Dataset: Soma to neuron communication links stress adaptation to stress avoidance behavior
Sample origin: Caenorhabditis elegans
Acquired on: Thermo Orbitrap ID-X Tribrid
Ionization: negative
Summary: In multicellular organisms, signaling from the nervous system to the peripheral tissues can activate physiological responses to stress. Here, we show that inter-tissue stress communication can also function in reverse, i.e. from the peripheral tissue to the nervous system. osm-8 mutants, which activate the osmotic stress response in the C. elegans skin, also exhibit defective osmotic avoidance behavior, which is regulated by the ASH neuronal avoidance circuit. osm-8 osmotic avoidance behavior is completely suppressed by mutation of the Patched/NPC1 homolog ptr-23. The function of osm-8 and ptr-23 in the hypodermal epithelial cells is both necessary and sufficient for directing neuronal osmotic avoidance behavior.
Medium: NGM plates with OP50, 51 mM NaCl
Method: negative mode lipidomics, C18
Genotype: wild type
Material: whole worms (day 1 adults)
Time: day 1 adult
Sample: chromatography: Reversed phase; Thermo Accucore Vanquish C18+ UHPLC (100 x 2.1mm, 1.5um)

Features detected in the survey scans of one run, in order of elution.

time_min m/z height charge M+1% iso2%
13.54 772.5490 2.8e5 1 60 -
13.54 673.5044 2.5e5 1 52 -
13.54 437.3057 1.2e5 - - -
13.54 798.5640 6.8e4 - - -
13.57 792.5539 2.2e5 1 49 -
13.57 698.5124 1.4e5 - - -
13.57 836.5415 1.3e5 1 43 -
13.59 744.5545 2.6e5 1 37 -
13.62 906.6218 3.8e5 1 61 16
13.62 628.5521 3.7e5 1 39 -
13.62 848.5410 1.3e5 1 56 -
13.64 802.5594 4.4e5 1 45 13
13.64 810.5644 1.9e5 1 63 -
13.64 713.2880 1.8e5 - - -
13.64 723.5200 1.4e5 - - -
13.64 952.6244 9.7e4 - - -
13.67 699.5198 4.4e5 - - -
13.67 776.5801 3.3e5 1 44 12
13.67 710.3138 1.8e5 - - -
13.67 453.4309 1.0e5 - - -
13.67 345.1188 5.7e4 - - -
13.67 830.5909 5.5e4 - - -
13.69 626.5361 4.1e5 1 43 -
13.69 566.5148 2.1e5 1 40 -
13.69 314.0098 6.9e4 - - -
13.72 762.5433 3.7e5 1 51 -
13.74 964.6246 1.4e5 1 59 -
13.77 774.5438 2.8e5 1 54 20
13.79 830.5309 3.2e5 1 59 -
13.79 782.5693 3.1e5 1 45 -
13.79 661.5046 2.0e5 1 69 20
13.79 759.5167 1.2e5 - - -
13.79 711.5202 1.1e5 - - -
13.79 688.5293 9.4e4 - - -
13.79 545.2602 6.8e4 - - -
13.79 469.2440 6.0e4 - - -
13.82 690.5074 5.5e5 1 45 -
13.82 1498.0639 2.7e5 1 97 -
13.82 473.2835 1.8e5 1 34 -
13.82 501.3067 8.7e4 - - -
13.82 591.3386 7.3e4 - - -
13.82 561.2915 6.8e4 - - -
13.82 499.3274 5.9e4 - - -
13.84 1466.0589 2.3e5 1 82 44
13.84 939.6642 1.1e5 - - -
13.84 415.2698 6.3e4 - - -
13.87 461.2389 2.2e5 - - -
13.87 358.1949 6.6e4 - - -
13.87 425.2905 6.2e4 - - -
13.87 513.2704 5.9e4 - - -
13.87 485.3117 5.7e4 - - -
13.87 483.3688 5.5e4 - - -
13.87 515.3223 5.4e4 - - -
13.87 589.3226 5.3e4 - - -
13.90 629.4995 2.7e5 1 38 -
13.90 1492.0729 1.3e5 1 79 -
13.90 716.5578 5.9e4 - - -
13.90 460.2631 5.8e4 - - -
13.90 389.1450 5.2e4 - - -
13.90 415.1606 5.1e4 - - -
13.92 545.4573 2.2e5 1 50 -
13.92 798.5259 1.4e5 1 50 -
13.92 340.2935 6.2e4 - - -
13.92 416.0217 5.6e4 - - -
13.92 331.2125 5.3e4 - - -
13.92 411.2021 5.3e4 - - -
13.95 1486.0858 4.4e5 1 91 41
13.95 1460.0697 3.9e5 1 109 56
13.95 794.5689 6.0e4 - - -
13.95 805.5341 5.8e4 - - -
13.95 388.2055 5.6e4 - - -
13.97 772.5488 3.7e5 1 44 -
13.97 824.5414 2.9e5 1 40 -
13.97 774.5647 2.4e5 1 59 -
13.97 798.5635 1.8e5 1 58 -
13.97 1490.1175 1.8e5 1 91 54
13.97 1434.0535 1.2e5 1 85 50
13.97 713.5570 1.1e5 - - -
13.97 623.4889 8.1e4 - - -
13.97 427.2698 6.8e4 - - -
13.97 828.5743 5.8e4 - - -
13.97 519.3173 5.6e4 - - -
13.97 559.3488 5.6e4 - - -
13.97 401.2905 5.2e4 - - -
14.00 302.1653 3.9e5 1 20 -
14.00 803.6271 2.4e5 1 51 -
14.00 673.5040 1.5e5 1 54 -
14.00 461.2753 1.1e5 - - -
14.00 790.4047 9.5e4 1 73 -
14.00 701.5311 8.9e4 - - -
14.00 441.2854 7.8e4 - - -
14.00 499.2910 6.4e4 - - -
14.02 727.4098 3.9e5 1 67 28
14.02 914.6095 7.3e4 - - -
14.02 405.2490 5.6e4 - - -
14.05 812.5802 1.1e5 1 70 -
14.05 762.5436 7.8e4 1 59 -
14.05 327.1085 5.2e4 - - -
14.05 520.2844 5.2e4 - - -
14.05 416.2368 5.1e4 - - -
